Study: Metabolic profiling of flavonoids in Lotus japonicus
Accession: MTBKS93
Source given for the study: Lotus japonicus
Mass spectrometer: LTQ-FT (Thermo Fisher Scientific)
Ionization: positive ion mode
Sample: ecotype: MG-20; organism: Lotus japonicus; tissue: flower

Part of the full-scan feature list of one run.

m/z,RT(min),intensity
1123.6445,41.46,5.7e5
609.2651,41.60,1.7e5
609.2651,41.65,1.9e5
1123.6348,41.81,5.0e5
224.1873,41.90,1.3e5
1123.6402,42.06,5.3e5
271.1879,42.14,2.1e5
1123.6427,42.15,7.5e5
609.2690,42.15,2.2e5
235.1807,42.17,1.7e5
1123.6356,42.26,6.9e5
1124.7523,42.32,4.3e5
859.1687,42.33,1.2e5
419.0971,42.35,3.5e5
1123.6359,42.36,4.1e5
1123.6449,42.43,4.0e5
1124.7337,42.43,3.0e5
235.1816,42.46,1.7e5
1123.6410,42.51,4.5e5
1124.7342,42.57,4.1e5
1253.6152,42.63,2.4e5
1123.6365,42.75,4.4e5
271.1888,42.75,1.9e5
1123.6302,42.79,7.1e5
609.2628,42.79,2.3e5
1124.7330,42.90,4.6e5
1123.6443,42.93,6.5e5
1123.7341,42.97,6.3e5
1123.6392,43.12,7.6e5
609.2712,43.23,1.8e5
609.2691,43.31,2.0e5
1123.6437,43.33,5.0e5
1123.6450,43.44,4.6e5
609.2709,43.45,1.6e5
331.0811,43.50,1.3e5
1123.6330,43.58,8.6e5
609.2700,43.58,2.1e5
235.1805,43.59,1.5e5
487.2148,43.61,1.3e5
482.2595,43.64,2.0e5
302.0713,43.67,1.7e5
1124.7301,43.81,3.5e5
1124.7309,43.89,4.5e5
271.1894,43.89,2.7e5
271.1901,43.92,2.1e5
1123.6419,43.93,6.9e5
609.2718,44.00,1.8e5
1123.7440,44.01,6.5e5
1124.7298,44.01,3.9e5
1123.6307,44.08,6.1e5
1124.7307,44.09,3.6e5
609.2655,44.12,2.0e5
224.1852,44.14,1.3e5
1123.6378,44.15,5.7e5
1125.6415,44.23,1.5e5
378.0280,44.29,1.3e5
1123.6398,44.33,6.4e5
433.1128,44.38,5.0e5
1123.6429,44.47,8.0e5
609.2692,44.50,1.3e5
631.2961,44.50,6.1e5
1102.6985,44.52,1.4e5
1262.0810,44.53,5.0e5
1261.5844,44.57,1.2e6
631.7978,44.57,4.6e5
953.4740,44.57,2.5e5
632.2995,44.57,1.7e5
609.2696,44.57,1.2e5
249.2055,44.61,2.6e5
1263.0853,44.62,1.8e5
630.7832,44.70,1.3e5
1123.6312,44.87,6.4e5
1101.4131,44.90,1.4e5
1123.6458,44.92,5.2e5
609.2659,44.92,2.0e5
1123.6414,45.11,5.4e5
271.1896,45.11,2.1e5
1123.6448,45.28,5.0e5
1124.7320,45.31,3.9e5
1123.6379,45.42,6.2e5
1123.7256,45.43,5.6e5
1124.7293,45.61,3.2e5
1251.5994,45.66,2.0e5
1123.6376,45.69,4.9e5
1123.6431,45.75,5.0e5
235.1783,45.76,1.8e5
1123.6417,45.94,9.1e5
1123.6400,46.01,7.9e5
609.2708,46.01,2.4e5
609.2661,46.06,1.4e5
1125.6518,46.09,1.8e5
1123.6406,46.11,5.0e5
1124.7340,46.37,4.9e5
609.2690,46.41,1.6e5
1123.6471,46.53,6.5e5
651.3022,46.55,2.6e5
1123.6321,46.61,5.0e5
609.2661,46.61,1.8e5
378.0349,46.80,2.0e5
1123.6454,46.95,5.1e5
1118.7215,47.01,1.3e5
609.2596,47.02,2.3e5
1125.6832,47.03,2.4e5
810.4143,47.04,1.5e5
1123.7407,47.06,5.0e5
271.1885,47.06,2.0e5
235.1824,47.06,1.9e5
1124.7389,47.13,4.0e5
609.2658,47.24,1.7e5
1123.6321,47.30,6.5e5
810.9158,47.32,1.3e5
1123.6436,47.36,6.7e5
1102.4564,47.38,1.2e5
609.2722,47.42,1.5e5
1123.6385,47.44,7.2e5
271.1895,47.44,2.5e5
1125.6162,47.44,2.0e5
609.2629,47.47,2.3e5
271.1851,47.56,2.2e5
1124.7475,47.58,5.2e5
609.2668,47.61,2.5e5
1123.6379,47.75,4.4e5
1123.6465,47.99,5.4e5
1123.6364,48.05,4.8e5
235.1826,48.10,2.1e5
609.2636,48.16,1.8e5
1123.6394,48.22,7.9e5
1123.6763,48.25,1.1e6
609.2693,48.32,2.2e5
1124.6800,48.38,6.7e5
609.2805,48.38,2.9e5
609.2645,48.55,1.5e5
271.1883,48.58,2.4e5
1123.6367,48.63,7.7e5
1123.6366,48.72,5.5e5
1124.7331,48.88,4.7e5
249.2045,48.93,2.7e5
1123.6344,49.01,6.9e5
609.2711,49.01,1.9e5
1124.7506,49.02,3.0e5
1123.6348,49.10,7.9e5
1123.6440,49.18,7.2e5
235.1799,49.18,2.3e5
973.4995,49.28,1.2e5
1123.6344,49.35,7.9e5
1123.6428,49.49,8.3e5
1123.6421,49.57,5.7e5
1123.7367,49.65,5.5e5
609.2676,49.77,1.4e5
1123.6329,49.80,7.5e5
1123.6406,49.87,6.4e5
609.2939,50.95,1.3e5
609.2640,51.09,2.5e5
609.2681,51.29,1.3e5
610.2741,51.45,1.5e5
235.1822,51.76,1.3e5
609.2670,51.84,1.3e5
609.2645,51.93,1.9e5
480.9859,52.33,1.3e5
235.1808,52.36,1.9e5
235.1800,52.67,1.3e5
478.9837,52.89,1.3e5
235.1805,52.98,1.9e5
810.4130,52.99,4.7e5
609.2795,52.99,3.9e5
1101.6916,52.99,3.8e5
814.9857,52.99,2.5e5
1118.7176,52.99,1.8e5
1123.6731,52.99,1.2e5
609.2689,53.22,2.9e5
480.9866,53.22,1.2e5
609.2824,53.58,4.7e5
309.9968,53.58,1.8e5
810.3898,53.94,2.0e5
810.3956,54.03,1.8e5
810.3861,54.11,1.7e5
610.2802,54.14,2.0e5
307.9999,54.14,1.5e5
1102.4527,54.14,1.2e5
810.3885,54.38,1.5e5
810.3871,54.58,1.7e5
609.2700,54.78,1.2e5
307.9970,54.85,1.8e5
610.3140,54.85,1.6e5
478.9869,54.85,1.4e5
235.1810,54.88,2.0e5
810.3909,55.03,1.6e5
609.2702,55.11,2.1e5
235.1826,55.13,1.5e5
480.9817,55.47,1.2e5
810.3892,55.75,1.2e5
609.2692,55.80,2.6e5
609.2680,56.02,1.9e5
609.2671,56.07,2.3e5
814.9605,56.19,1.2e5
609.2643,56.71,1.3e5
